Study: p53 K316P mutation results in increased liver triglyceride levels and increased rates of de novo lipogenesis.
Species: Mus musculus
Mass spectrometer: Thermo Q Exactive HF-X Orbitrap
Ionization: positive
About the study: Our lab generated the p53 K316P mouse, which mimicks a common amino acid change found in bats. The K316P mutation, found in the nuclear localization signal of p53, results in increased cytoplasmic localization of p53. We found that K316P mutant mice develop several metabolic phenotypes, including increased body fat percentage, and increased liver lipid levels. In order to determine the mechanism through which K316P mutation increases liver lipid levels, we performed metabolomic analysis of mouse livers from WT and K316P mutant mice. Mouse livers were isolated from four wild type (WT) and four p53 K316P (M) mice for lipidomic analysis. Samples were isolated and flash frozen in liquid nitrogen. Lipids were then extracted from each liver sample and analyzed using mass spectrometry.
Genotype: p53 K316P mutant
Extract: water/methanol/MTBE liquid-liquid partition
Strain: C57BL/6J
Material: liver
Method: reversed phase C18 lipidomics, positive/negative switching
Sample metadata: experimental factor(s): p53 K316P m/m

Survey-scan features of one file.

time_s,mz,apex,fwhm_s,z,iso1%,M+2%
302,609.5208,4.7e5,55,-,-,-
304,597.4972,4.3e5,20,-,-,-
317,487.3880,4.6e5,15,1,29,-
319,645.4626,5.4e5,71,-,-,-
319,666.5542,5.0e5,43,-,-,-
319,462.3927,4.9e5,14,-,-,-
321,310.3108,9.3e5,14,1,19,-
323,296.2952,2.1e6,19,1,21,-
323,510.3928,1.7e6,13,1,28,-
324,578.5146,5.5e5,49,-,-,-
326,538.3876,9.6e6,13,1,29,5
326,560.3693,4.9e5,12,-,-,-
333,725.5221,4.5e5,37,-,-,-
340,833.5421,4.4e5,9,-,-,-
341,489.3137,5.8e5,12,-,-,-
341,681.9974,4.7e5,42,-,-,-
345,456.4054,4.4e6,12,1,31,-
345,482.4213,3.1e6,13,1,35,6
346,633.4695,4.3e5,28,-,-,-
349,634.4806,1.0e6,36,1,59,-
351,618.5060,9.7e6,33,1,39,9
351,632.4644,1.1e6,30,-,-,-
351,640.5622,5.5e5,12,-,-,-
351,638.5474,4.8e5,17,1,47,-
351,722.5521,4.2e5,48,-,-,-
352,616.4910,9.3e6,28,1,41,-
352,560.5044,5.6e6,12,1,37,9
353,594.5104,1.2e6,28,1,35,-
353,751.5738,4.7e5,44,2,76,-
354,432.3454,1.5e6,16,1,32,-
355,576.4993,4.4e6,13,1,35,-
355,312.3626,2.5e6,13,1,25,-
355,681.4948,6.5e5,93,-,-,-
355,790.5561,5.5e5,26,-,-,-
355,773.6017,4.2e5,29,-,-,-
357,401.3418,5.8e5,11,1,30,-
357,964.7139,5.5e5,138,-,-,-
357,266.1730,5.5e5,21,-,-,-
357,437.1941,5.2e5,17,-,-,-
357,619.3113,4.9e5,16,1,29,-
357,723.0543,4.5e5,34,2,61,-
358,306.2769,1.0e6,11,1,19,-
358,250.1779,8.6e5,163,1,18,-
358,507.3660,6.5e5,17,1,23,-
358,1124.8259,6.3e5,28,1,64,27
358,573.5910,5.7e5,9,1,43,-
358,817.5472,5.6e5,12,1,56,-
360,567.5829,9.3e6,9,1,37,8
360,325.3214,2.9e6,11,1,21,-
360,593.5984,2.4e6,10,1,42,9
360,344.3525,1.8e6,11,1,21,-
360,290.3031,1.8e6,9,1,19,-
360,331.3297,1.2e6,11,-,-,-
360,316.3188,9.8e5,11,1,27,-
360,659.4825,6.5e5,82,1,30,-
360,770.0492,3.9e5,43,-,-,-
361,1080.7986,8.5e5,40,-,-,-
361,788.6108,7.5e5,106,1,39,-
361,298.3470,5.5e5,19,-,-,-
361,791.5603,5.1e5,47,-,-,-
361,1008.7421,4.3e5,153,-,-,-
361,1037.7769,4.3e5,29,-,-,-
361,700.5578,4.0e5,141,1,43,-
362,391.2844,2.3e6,12,-,-,-
362,332.2926,5.6e5,11,-,-,-
362,726.0232,5.5e5,58,-,-,-
364,310.3105,1.1e7,11,1,22,2
364,293.2841,6.9e5,11,-,-,-
365,342.3732,1.3e6,11,1,21,-
365,787.6177,7.0e5,35,-,-,-
365,619.6140,5.9e5,7,-,-,-
365,824.4819,4.6e5,11,1,46,-
367,552.4028,1.8e7,12,1,30,6
367,413.2664,1.3e7,11,1,27,4
367,574.3845,1.0e6,11,1,34,-
367,454.2929,6.2e5,11,1,32,-
367,392.2878,5.4e5,12,-,-,-
367,478.3893,4.3e5,12,-,-,-
367,492.4053,4.1e5,9,-,-,-
367,803.5442,4.1e5,5,-,-,-
368,429.2405,1.3e6,9,1,22,-
368,578.4187,8.9e5,12,1,50,-
369,659.9840,4.4e5,77,-,-,-
373,312.3262,7.1e5,11,1,24,-
374,621.3109,1.0e7,11,1,37,8
374,643.2929,3.8e6,13,1,39,8
374,722.4313,3.6e6,11,1,45,12
374,708.4158,3.0e6,11,1,39,11
374,659.2667,1.2e6,11,1,35,13
374,565.2483,1.2e6,11,1,35,-
374,681.3670,1.2e6,11,1,40,-
374,684.3194,9.0e5,13,1,35,-
374,638.3372,5.8e5,11,1,49,-
374,665.3488,5.7e5,11,1,27,-
374,509.1858,4.2e5,11,-,-,-
378,704.0100,4.5e5,60,2,44,-
379,597.4973,6.5e5,36,1,31,-
380,788.5445,7.1e5,31,-,-,-
381,336.3262,1.0e6,12,1,24,-
383,298.3106,6.4e5,18,1,25,-
